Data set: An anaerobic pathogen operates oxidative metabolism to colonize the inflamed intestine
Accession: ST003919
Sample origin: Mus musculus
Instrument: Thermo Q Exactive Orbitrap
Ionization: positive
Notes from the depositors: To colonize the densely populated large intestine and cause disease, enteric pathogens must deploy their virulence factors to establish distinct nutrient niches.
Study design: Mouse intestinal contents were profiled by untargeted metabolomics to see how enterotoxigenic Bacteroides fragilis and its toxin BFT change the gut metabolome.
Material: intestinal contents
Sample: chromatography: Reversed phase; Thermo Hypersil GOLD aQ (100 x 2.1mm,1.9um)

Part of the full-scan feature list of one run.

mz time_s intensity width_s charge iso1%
345.181 114 9.1e5 3 1 23
127.050 114 1.0e6 3 - -
89.507 114 8.3e5 21 - -
159.149 115 1.4e6 3 1 11
259.093 115 1.1e6 3 1 13
410.167 115 2.1e6 4 1 19
118.086 115 2.0e6 6 - -
98.512 115 1.6e6 5 - -
273.144 115 1.5e6 3 1 17
186.076 115 1.4e6 2 1 7
298.115 115 8.8e5 3 - -
154.050 116 1.3e6 3 1 8
215.139 117 3.9e6 4 1 12
151.097 117 1.9e6 1 - -
118.086 117 1.8e6 3 - -
261.145 117 5.7e6 4 1 12
151.097 118 4.7e6 1 - -
203.139 118 2.9e6 1 - -
196.064 118 1.2e6 1 - -
347.193 118 1.0e6 3 1 14
182.081 118 1.9e6 3 1 12
288.203 118 1.2e6 3 1 13
151.097 119 5.2e6 2 1 7
168.123 119 2.7e6 3 1 7
150.055 119 2.1e6 2 1 9
85.085 119 1.8e6 32 1 3
173.079 119 1.1e6 3 1 7
83.061 119 8.5e5 34 - -
269.113 119 1.2e6 4 - -
196.064 120 3.4e6 3 1 7
221.092 120 1.3e6 3 1 13
126.022 120 1.0e6 3 - -
226.119 121 2.7e6 3 2 23
451.230 121 1.1e6 3 1 23
737.320 121 9.2e5 4 1 30
160.076 122 1.2e6 3 1 13
323.680 122 8.2e5 3 - -
189.124 123 4.0e6 3 1 9
299.135 123 9.3e5 3 1 13
279.101 123 8.9e5 4 1 14
206.103 123 2.2e6 3 1 10
118.086 123 2.1e6 10 - -
214.119 123 1.6e6 4 1 9
213.087 123 1.6e6 3 1 9
296.124 123 9.4e5 4 1 13
276.156 123 1.0e6 4 1 16
301.151 124 1.3e6 3 1 14
303.166 124 1.1e6 4 1 13
144.066 124 9.1e5 5 1 7
160.133 125 2.0e6 5 1 10
325.685 125 1.9e6 4 2 29
217.459 125 1.7e6 4 3 32
190.108 126 3.5e6 8 1 9
239.103 126 2.2e6 4 1 13
284.161 126 1.4e6 4 1 14
223.640 126 9.9e5 3 2 27
294.181 127 9.8e5 4 1 15
348.130 127 8.0e5 4 - -
253.118 128 1.4e6 4 1 14
150.092 128 8.5e5 4 1 9
318.166 128 1.4e6 4 1 14
180.102 128 3.4e6 4 1 11
113.964 129 1.4e6 40 - -
306.166 129 8.8e5 4 1 16
204.087 129 2.3e6 6 - -
337.080 129 2.3e6 4 1 13
203.139 130 8.6e6 4 1 10
317.182 130 1.3e6 4 - -
276.156 131 8.1e5 3 1 11
306.148 131 1.9e6 4 1 13
283.140 131 1.2e6 3 1 16
118.086 132 2.0e6 4 - -
285.156 132 5.1e6 4 1 13
259.129 134 1.0e6 4 1 13
179.129 134 9.2e5 7 2 18
282.120 135 9.3e5 3 1 11
303.145 136 1.1e6 3 - -
245.161 136 2.5e6 3 1 12
189.124 137 2.7e6 3 1 9
224.103 137 8.9e5 3 1 12
417.234 137 8.7e5 4 1 20
190.108 138 3.0e6 4 1 8
182.093 138 1.6e6 4 1 10
253.118 138 1.6e6 3 1 12
247.111 139 1.3e6 4 - -
263.103 139 9.6e5 4 1 10
294.659 139 8.7e5 3 1 7
187.144 140 2.4e6 3 2 23
373.281 140 8.3e5 3 1 20
141.959 140 1.5e6 40 1 3
311.124 140 1.1e6 4 1 14
334.161 142 9.0e5 6 - -
391.237 142 8.9e5 4 1 19
194.067 143 3.5e6 4 1 8
196.123 143 1.9e6 4 2 17
141.959 143 1.6e6 8 1 3
188.128 143 1.2e6 4 1 10
255.145 144 2.6e6 2 1 12
182.985 144 1.1e6 48 - -
294.145 144 1.0e6 4 1 16
98.512 144 1.9e6 50 - -
263.096 145 1.3e6 4 1 13
162.055 145 1.3e6 1 - -
162.055 146 5.6e6 1 - -
206.045 148 1.9e6 2 1 12
113.964 148 1.5e6 18 - -
304.150 148 1.3e6 4 1 15
246.145 148 8.1e5 4 1 12
127.050 148 8.3e6 1 - -
246.037 148 2.8e6 4 1 11
118.086 148 2.1e6 32 - -
440.203 148 9.2e5 3 1 24
89.507 148 8.1e5 31 - -
113.964 149 1.5e6 2 - -
318.166 149 8.0e5 4 1 16
218.158 149 2.7e6 4 1 5
243.098 149 2.6e6 4 1 12
265.080 150 1.1e6 4 1 13
294.181 150 1.1e6 7 - -
267.134 151 2.6e6 4 1 14
113.964 153 1.5e6 4 - -
141.959 153 1.5e6 3 - -
279.134 153 8.2e5 4 1 13
414.202 154 1.3e6 4 1 23
100.112 155 9.1e5 3 1 8
113.964 155 1.5e6 9 - -
432.245 155 1.1e6 4 1 19
287.153 155 8.4e5 5 - -
243.134 156 8.2e5 4 1 12
141.959 156 1.5e6 3 - -
431.250 156 1.0e6 4 1 17
260.161 159 1.4e6 4 1 11
201.147 160 1.4e6 4 2 19
426.223 160 8.8e5 4 1 23
218.096 160 1.9e6 2 1 8
196.123 161 1.2e6 4 2 20
197.129 162 1.6e6 4 2 19
346.161 163 1.4e6 5 1 18
128.131 163 2.1e6 1 - -
85.085 163 1.3e6 2 - -
141.959 164 1.5e6 7 - -
113.964 164 1.5e6 3 - -
210.125 165 1.1e6 3 2 21
141.959 165 1.4e6 1 - -
113.964 166 1.4e6 2 1 4
419.243 166 8.8e5 4 1 19
173.130 166 4.9e6 4 1 10
127.125 166 2.1e6 4 1 12
141.959 166 1.4e6 2 - -
98.512 167 1.7e6 2 - -
141.959 167 1.4e6 1 - -
317.164 168 1.6e6 4 2 44
231.134 168 1.2e6 5 - -
318.166 168 1.1e6 4 1 14
141.959 168 1.4e6 2 - -
182.985 168 1.0e6 1 - -
154.050 169 2.5e6 2 - -
103.054 170 4.4e6 2 1 11
290.171 170 9.3e5 4 1 12
118.086 170 2.2e6 6 - -
113.964 170 1.6e6 5 - -
100.076 170 1.0e6 3 1 8
188.068 171 1.4e6 4 1 12
149.060 171 1.1e6 4 - -
182.985 171 1.0e6 4 1 8
89.507 171 9.0e5 23 - -
167.083 171 8.3e5 3 1 14
121.084 171 5.0e6 1 1 4
331.165 171 1.7e6 3 1 23
131.049 171 1.4e6 4 1 13
107.049 171 8.8e5 4 - -
103.054 171 4.9e6 2 - -
174.137 172 2.6e6 1 - -
113.964 172 1.5e6 2 - -
98.512 172 1.9e6 5 - -
118.086 173 2.2e6 2 - -
288.192 173 9.6e5 4 1 19
263.117 173 8.6e5 4 1 10
231.145 174 2.2e6 4 1 10
141.959 174 1.4e6 3 1 4
260.092 174 1.4e6 4 1 15
182.985 174 1.1e6 2 1 7
373.281 174 1.1e6 4 1 19
187.144 175 2.9e6 5 - -
98.512 175 1.8e6 42 - -
118.086 176 2.2e6 35 - -
182.985 176 9.6e5 30 1 5
141.959 177 1.4e6 2 - -
318.166 178 1.3e6 5 1 14
100.076 179 8.4e5 9 1 6
324.172 179 2.1e6 4 2 29
285.156 180 8.6e5 4 1 12
304.187 182 9.3e5 4 1 14
224.092 182 1.0e6 6 1 14
425.240 183 3.4e6 4 - -
200.092 183 2.7e6 4 1 10
213.124 183 1.2e6 4 2 20
113.964 183 1.3e6 16 - -
187.144 184 1.9e6 4 2 22
315.170 186 1.8e6 4 1 20
219.134 187 8.0e6 4 1 10
295.129 192 2.2e6 4 1 16
256.118 193 1.1e6 6 1 16
286.176 196 1.1e6 6 - -
246.145 196 3.7e6 4 1 11
260.161 196 3.6e6 4 1 12
250.032 196 7.9e5 5 1 11
331.198 197 1.9e6 4 1 18
201.171 197 1.2e6 2 - -
249.127 197 1.4e6 4 1 11
201.171 198 1.2e6 2 1 13
302.177 198 2.1e6 3 2 27
267.147 198 1.4e6 3 2 24
398.142 198 2.6e6 3 1 14
425.239 198 2.4e6 4 1 18
486.247 198 9.5e5 4 3 74
204.143 199 1.9e6 2 1 4
281.150 199 1.5e6 4 1 17
439.677 200 2.0e6 4 2 39
294.181 201 2.7e6 4 1 16
363.141 201 1.7e6 4 1 16
281.107 202 8.5e5 4 - -
201.147 202 9.0e5 2 2 23
348.140 203 8.8e5 4 - -
217.105 203 1.1e6 3 1 9
195.123 204 8.5e6 4 1 9
212.149 204 1.4e6 3 1 8
367.205 204 3.0e6 3 1 20
242.100 205 2.8e6 4 1 10
461.211 205 2.0e6 3 1 19
196.097 205 1.5e6 3 1 12
113.964 205 1.0e6 6 - -
208.061 207 9.6e5 3 1 13
327.677 208 1.6e6 3 2 30
201.147 209 9.3e5 3 2 20
281.150 210 7.5e6 5 1 15
301.503 211 8.7e5 3 3 43
298.148 211 2.1e6 7 1 5
113.964 212 9.1e5 4 - -
219.134 213 5.7e6 3 1 10
229.658 213 1.3e6 3 2 20
143.118 213 8.3e5 4 1 8
458.309 213 8.3e5 3 1 25
118.086 214 2.0e6 10 - -
247.129 214 1.5e6 4 - -
304.187 214 8.1e5 3 1 15
243.134 214 1.0e6 4 1 12
261.145 215 5.1e6 4 - -
259.171 215 1.2e6 3 2 24
492.184 216 1.2e6 3 1 22
98.512 217 1.2e6 10 - -
301.515 217 1.3e6 3 3 43
246.145 218 3.1e6 4 1 11
451.769 218 1.1e6 3 2 45
196.097 218 1.3e6 3 1 13
187.144 219 3.2e6 3 2 20
290.171 219 1.6e6 3 1 14
373.281 219 1.2e6 3 1 21
284.124 219 1.2e6 3 1 13
118.086 219 2.0e6 7 - -
317.182 219 8.8e5 4 1 14
237.124 221 3.8e6 3 1 14
217.064 221 1.3e6 5 1 9
228.069 222 4.6e6 3 1 10
260.161 222 1.9e6 7 1 13
279.134 223 1.9e6 4 1 15
285.160 223 8.1e5 4 1 21
237.160 224 3.1e6 3 1 14
223.108 225 1.9e6 3 1 12
118.086 226 1.8e6 3 - -
295.166 226 8.6e5 4 1 15
238.094 226 3.0e6 3 1 10
274.176 226 1.4e6 3 1 13
98.512 227 9.7e5 6 - -
307.165 227 2.7e6 3 1 19
295.177 227 9.2e5 3 1 13
341.680 228 1.2e6 3 2 32
249.127 229 2.7e6 3 1 11
523.291 231 6.8e6 2 2 48
349.197 231 5.8e6 2 3 52
307.140 231 1.9e6 3 1 18
118.086 232 1.9e6 2 - -
375.224 232 9.1e5 3 1 17
203.139 232 7.7e6 3 1 10
332.182 232 9.7e5 3 1 18
118.086 232 2.0e6 2 - -
98.512 233 9.6e5 2 - -
315.166 233 1.1e6 3 1 15
229.155 234 8.4e6 4 1 12
233.150 234 3.1e6 4 1 12
338.171 234 1.2e6 3 1 17
300.192 234 1.1e6 5 - -
208.061 235 2.4e6 4 1 11
222.113 235 9.4e5 4 1 15
146.060 236 5.8e6 2 1 10
230.043 236 1.1e6 4 1 12
265.669 236 3.1e6 3 2 27
216.102 236 1.7e6 3 1 15
218.103 236 5.0e6 4 1 9
391.207 236 1.4e6 5 1 19
530.330 236 8.6e5 3 1 19
226.108 238 1.1e6 5 1 13
332.182 238 1.2e6 3 1 13
318.166 238 8.9e5 3 1 14
315.166 239 1.7e6 3 1 13
118.086 239 1.8e6 5 - -
208.647 240 8.6e5 4 2 28
247.129 240 3.2e6 4 1 11
295.177 241 1.1e6 3 1 18
416.287 241 8.0e5 4 1 21
354.152 242 2.3e6 3 1 13
98.512 242 9.8e5 11 - -
261.145 243 5.4e6 1 - -
666.279 243 8.0e5 3 2 57
118.086 244 1.8e6 1 - -
261.145 245 7.6e6 2 1 11
243.134 245 1.6e6 3 1 11
368.229 245 2.0e6 3 1 19
102.092 245 1.2e6 4 1 7
364.223 246 1.3e6 3 1 19
255.134 246 1.1e6 3 1 13
98.512 246 9.5e5 29 - -
258.169 246 9.3e5 3 2 25
299.124 247 1.0e6 3 1 13
157.086 247 1.0e6 3 1 9
304.150 247 1.3e6 3 1 15
377.146 247 9.8e5 3 1 18
420.769 248 2.1e6 3 2 46
280.848 248 1.4e6 2 3 38
430.176 248 8.3e5 3 1 16
345.131 249 5.1e6 3 1 16
567.300 250 9.8e5 3 1 26
513.340 250 2.4e6 4 1 24
118.086 250 1.8e6 1 - -
257.173 250 2.8e6 3 2 26
118.086 252 1.7e6 4 - -
397.214 252 1.6e6 3 2 41
265.145 252 1.1e6 2 3 37
364.223 252 1.6e6 3 1 20
302.171 254 8.4e5 4 1 15
332.182 254 8.9e5 3 1 17
247.129 255 2.8e6 3 1 11
222.087 255 1.8e6 3 1 11
308.197 256 2.6e6 4 1 19
279.156 256 1.2e6 3 2 22
363.200 257 9.3e5 2 3 56
406.208 257 9.1e5 3 1 21
270.134 258 7.6e6 3 1 14
407.265 258 1.1e6 3 1 23
204.136 258 1.9e6 3 2 22
102.091 259 1.7e6 2 1 5
377.185 260 9.2e5 3 1 22
387.703 261 9.6e5 4 2 36
391.207 261 1.0e6 4 1 19
206.045 263 2.7e6 3 1 10
345.213 263 1.5e6 3 1 15
204.066 264 8.6e5 3 1 13
435.245 264 8.6e5 3 1 18
275.124 265 8.5e5 3 - -
435.297 266 1.2e6 3 1 26
253.118 266 2.5e6 3 1 11
318.689 267 9.7e5 2 2 27
408.253 267 1.4e6 3 2 38
272.504 267 9.5e5 3 3 36
317.182 268 1.4e6 4 1 13
229.155 268 5.7e6 4 1 13
407.193 268 9.9e5 2 1 25
331.198 269 1.7e6 3 1 19
337.198 269 1.7e6 3 1 17
271.176 269 1.0e6 3 2 29
307.096 270 1.1e6 3 - -
274.176 271 1.2e6 3 1 13
293.161 271 1.4e6 3 1 14
280.129 271 1.9e6 3 1 15
208.116 272 4.8e6 1 - -
595.325 272 9.1e5 3 2 54
397.219 272 1.6e6 2 3 66
372.722 272 1.1e6 3 2 33
191.089 273 5.3e6 1 - -
191.089 273 7.0e6 2 1 12
304.187 273 2.4e6 3 1 14
118.086 273 1.9e6 23 - -
260.067 273 1.4e6 3 1 13
401.209 273 8.2e5 2 2 38
209.119 274 2.5e6 3 1 5
318.166 274 8.8e5 3 1 14
265.668 274 1.8e6 2 2 26
206.101 275 3.4e6 3 1 5
239.149 275 1.2e6 3 1 10
389.203 275 8.9e5 3 1 16
302.207 275 1.1e6 3 1 15
256.175 275 9.6e5 3 1 12
318.202 275 8.3e5 3 1 15
384.176 276 8.3e5 3 1 20
375.187 277 1.1e6 4 - -
295.165 277 1.3e6 3 1 17
509.276 278 5.4e6 3 1 28
294.145 278 8.3e5 3 1 16
118.086 278 1.8e6 3 - -
98.512 278 8.8e5 10 - -
